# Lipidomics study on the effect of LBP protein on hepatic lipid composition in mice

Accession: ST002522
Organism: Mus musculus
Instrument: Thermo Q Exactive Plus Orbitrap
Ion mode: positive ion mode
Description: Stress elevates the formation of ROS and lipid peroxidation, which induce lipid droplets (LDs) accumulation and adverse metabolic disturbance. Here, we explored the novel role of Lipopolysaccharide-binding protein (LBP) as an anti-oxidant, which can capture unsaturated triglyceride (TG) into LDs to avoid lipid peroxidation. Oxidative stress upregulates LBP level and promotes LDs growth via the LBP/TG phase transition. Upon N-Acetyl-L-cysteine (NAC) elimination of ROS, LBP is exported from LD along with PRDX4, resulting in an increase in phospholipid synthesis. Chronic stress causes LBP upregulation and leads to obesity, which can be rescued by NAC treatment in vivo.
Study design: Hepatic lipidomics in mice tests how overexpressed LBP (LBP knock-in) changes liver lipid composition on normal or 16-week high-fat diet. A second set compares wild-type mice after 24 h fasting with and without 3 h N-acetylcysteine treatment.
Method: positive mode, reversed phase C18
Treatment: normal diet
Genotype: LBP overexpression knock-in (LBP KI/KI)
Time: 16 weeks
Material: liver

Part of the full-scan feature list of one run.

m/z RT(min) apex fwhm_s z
940.5605 11.32 2.3e5 7 -
730.5767 11.32 2.1e5 7 -
849.6131 11.32 2.1e5 7 -
688.5910 11.32 2.1e5 7 1
202.6471 11.32 2.0e5 6 -
413.7866 11.32 2.0e5 7 -
780.5945 11.32 1.7e5 6 -
956.5323 11.32 1.6e5 8 -
960.4978 11.32 1.4e5 7 -
1008.5482 11.32 1.4e5 6 -
1231.7187 11.32 1.4e5 10 1
1014.5669 11.32 1.3e5 8 -
823.6092 11.32 1.3e5 10 -
213.1496 11.32 8.6e4 93 -
214.1448 11.32 7.8e4 44 -
204.1240 11.32 7.6e4 39 -
790.5395 11.32 7.5e4 15 -
796.5873 11.34 1.4e6 7 1
728.5621 11.34 5.5e5 7 1
301.5483 11.34 1.9e5 8 -
780.5547 11.34 1.6e5 12 -
201.1128 11.34 1.4e5 8 -
886.6345 11.34 1.3e5 7 -
876.5884 11.34 1.2e5 7 -
546.4389 11.34 1.0e5 311 -
469.3546 11.34 8.7e4 313 -
385.3379 11.34 7.6e4 95 -
860.6175 11.36 1.3e6 5 1
820.5878 11.36 8.9e5 5 1
691.5302 11.36 3.9e5 7 1
818.5675 11.36 3.7e5 5 -
686.5755 11.36 3.0e5 7 1
842.5686 11.36 2.8e5 5 1
928.6054 11.36 2.3e5 5 -
881.7604 11.36 2.1e5 14 -
879.7442 11.36 1.5e5 14 -
850.7893 11.36 1.3e5 11 -
613.5629 11.36 1.1e5 39 -
833.6546 11.39 9.9e5 8 1
253.2538 11.39 8.1e4 97 -
770.5734 11.41 4.7e5 6 1
792.5549 11.41 1.6e5 6 -
901.6417 11.41 1.1e5 6 -
466.5005 11.43 3.3e5 7 -
807.6394 11.46 4.9e5 8 1
285.2225 11.50 6.0e5 6 -
750.5623 11.50 3.2e5 18 -
228.2698 11.50 9.5e4 61 -
614.4875 11.50 9.1e4 58 -
766.5833 11.50 8.8e4 18 -
344.2295 11.50 8.2e4 96 -
261.1327 11.50 7.6e4 10 -
242.1219 11.50 7.3e4 57 -
840.6520 11.52 8.5e5 7 1
683.4874 11.52 5.6e5 6 1
337.2750 11.52 5.1e5 10 1
1208.0087 11.52 4.2e5 6 1
575.5061 11.52 3.7e5 6 -
730.5783 11.52 3.5e5 8 1
677.4708 11.52 2.1e5 6 -
673.4578 11.52 1.6e5 6 -
846.6424 11.52 1.5e5 6 -
538.5223 11.52 1.5e5 6 -
593.5177 11.52 1.2e5 10 -
624.2400 11.52 8.0e4 6 -
778.5781 11.55 2.6e5 7 -
350.2556 11.55 9.0e4 67 -
335.2219 11.55 8.3e4 15 -
836.6179 11.57 1.7e6 8 1
904.6051 11.57 3.5e5 10 1
566.5530 11.57 2.9e5 5 -
720.5576 11.57 2.5e5 7 -
203.6557 11.57 1.2e5 6 -
972.5934 11.57 1.0e5 6 -
588.5355 11.59 4.4e5 7 1
664.5911 11.59 4.3e5 7 1
601.5232 11.59 3.9e5 8 1
709.5001 11.59 3.0e5 5 1
619.5326 11.59 2.8e5 7 -
340.2949 11.59 8.0e4 25 -
214.1812 11.59 7.4e4 99 -
776.6195 11.62 9.4e4 5 -
466.5004 11.64 1.6e5 5 -
768.5553 11.66 1.3e6 10 1
790.5367 11.66 6.1e5 8 1
665.5151 11.66 2.6e5 8 1
717.5461 11.66 2.5e5 6 -
822.6048 11.66 2.2e5 7 1
858.5255 11.66 1.8e5 8 -
660.5596 11.66 1.3e5 7 -
1146.3323 11.68 4.2e5 6 -
600.5235 11.68 1.8e5 290 -
804.6376 11.68 1.2e5 7 -
1175.3439 11.68 8.7e4 6 -
876.8052 11.71 1.1e6 6 1
818.5708 11.71 8.8e5 7 1
874.7894 11.71 7.1e5 7 -
840.5528 11.71 4.9e5 7 1
1147.3334 11.71 4.9e5 6 1
850.7893 11.71 2.6e5 6 -
848.6590 11.71 1.3e5 6 -
640.5675 11.71 1.0e5 6 -
691.5310 11.73 3.0e5 6 1
686.5761 11.73 1.7e5 6 -
780.5942 11.73 9.1e4 6 -
756.6377 11.73 8.1e4 7 -
778.6206 11.76 1.9e5 7 -
775.9408 11.78 1.2e6 7 2
843.9299 11.78 1.9e5 7 2
769.9278 11.78 1.8e5 6 2
773.4345 11.78 1.2e5 6 -
866.6682 11.78 8.0e4 11 -
641.5153 11.80 1.3e6 7 1
1501.9545 11.80 6.2e5 7 1
761.9413 11.80 3.6e5 7 2
1528.8903 11.80 2.1e5 7 1
835.2870 11.80 1.9e5 6 -
776.6202 11.80 1.9e5 6 -
1522.8768 11.80 1.2e5 6 -
864.6496 11.80 7.8e4 6 -
821.6551 11.83 4.6e5 7 1
831.6989 11.83 2.5e5 7 1
862.6341 11.83 1.5e5 6 -
436.3441 11.83 8.4e4 46 -
840.6522 11.85 9.2e5 7 1
667.5312 11.87 6.3e5 7 1
662.5759 11.87 4.1e5 7 1
683.5055 11.87 2.1e5 7 -
772.5894 11.90 8.6e5 7 1
802.6364 11.90 6.5e5 7 1
804.5939 11.90 3.7e5 7 1
794.5716 11.90 2.7e5 7 1
805.6835 11.90 2.0e5 7 1
603.4996 11.90 1.6e5 6 -
826.5765 11.90 1.3e5 6 -
816.5532 11.90 1.3e5 7 -
863.6313 11.90 1.2e5 8 -
1281.8478 11.90 1.1e5 11 1
824.6173 11.90 9.8e4 8 -
795.6395 11.92 6.3e5 7 1
780.5950 11.92 5.4e5 7 1
649.5210 11.92 1.7e5 6 -
802.5766 11.92 1.6e5 6 -
627.5407 11.92 7.9e4 14 -
596.6012 11.94 1.4e5 8 -
748.6260 11.97 3.6e5 8 1
587.5506 11.99 1.0e5 28 -
874.7888 11.99 8.1e4 21 -
877.8094 11.99 7.6e4 24 -
565.5697 12.01 1.4e5 17 -
799.6738 12.04 4.8e5 7 1
440.8714 12.04 1.2e5 38 -
691.5315 12.06 9.7e5 7 1
686.5764 12.06 6.4e5 7 1
567.6217 12.06 6.3e5 7 1
538.5700 12.06 6.0e5 7 -
581.6376 12.06 5.6e5 7 1
539.5666 12.06 4.1e5 7 -
524.5544 12.06 3.6e5 6 -
707.5053 12.06 3.6e5 6 -
774.6397 12.06 2.2e5 6 1
345.8991 12.06 9.5e4 58 -
277.9114 12.06 7.6e4 61 -
502.4987 12.08 4.6e5 7 1
356.9109 12.08 1.8e5 64 -
824.6576 12.08 1.5e5 6 -
743.5841 12.08 1.5e5 13 1
806.6104 12.08 1.5e5 6 -
738.6286 12.08 1.0e5 13 1
1206.8007 12.08 8.4e4 10 1
1211.7551 12.08 8.2e4 8 -
331.1620 12.08 7.4e4 26 -
261.1328 12.08 7.4e4 29 -
782.6101 12.10 1.4e5 6 -
629.5152 12.10 1.3e5 8 -
272.9456 12.10 8.9e4 65 -
828.6518 12.13 9.5e4 18 -
339.9054 12.13 7.6e4 43 -
693.5441 12.15 2.4e5 10 1
688.5911 12.15 1.9e5 7 -
890.6683 12.15 1.7e5 6 -
430.9161 12.15 1.3e5 35 -
709.5195 12.15 1.1e5 14 -
265.1446 12.15 7.3e4 96 -
785.2370 12.17 1.0e6 6 1
798.6057 12.17 1.0e5 6 -
556.4443 12.17 9.8e4 71 -
658.5161 12.17 8.7e4 28 -
269.2270 12.20 9.9e4 10 -
492.8867 12.20 8.5e4 29 -
366.8665 12.20 7.7e4 61 -
288.9233 12.22 7.0e5 67 -
220.9357 12.22 2.7e5 276 -
424.8989 12.22 1.7e5 32 -
362.9280 12.22 1.3e5 38 -
480.5166 12.24 1.2e6 7 1
730.5791 12.24 2.6e5 8 1
802.5773 12.24 1.3e5 6 -
434.8543 12.24 8.9e4 57 -
780.5952 12.27 3.5e5 7 1
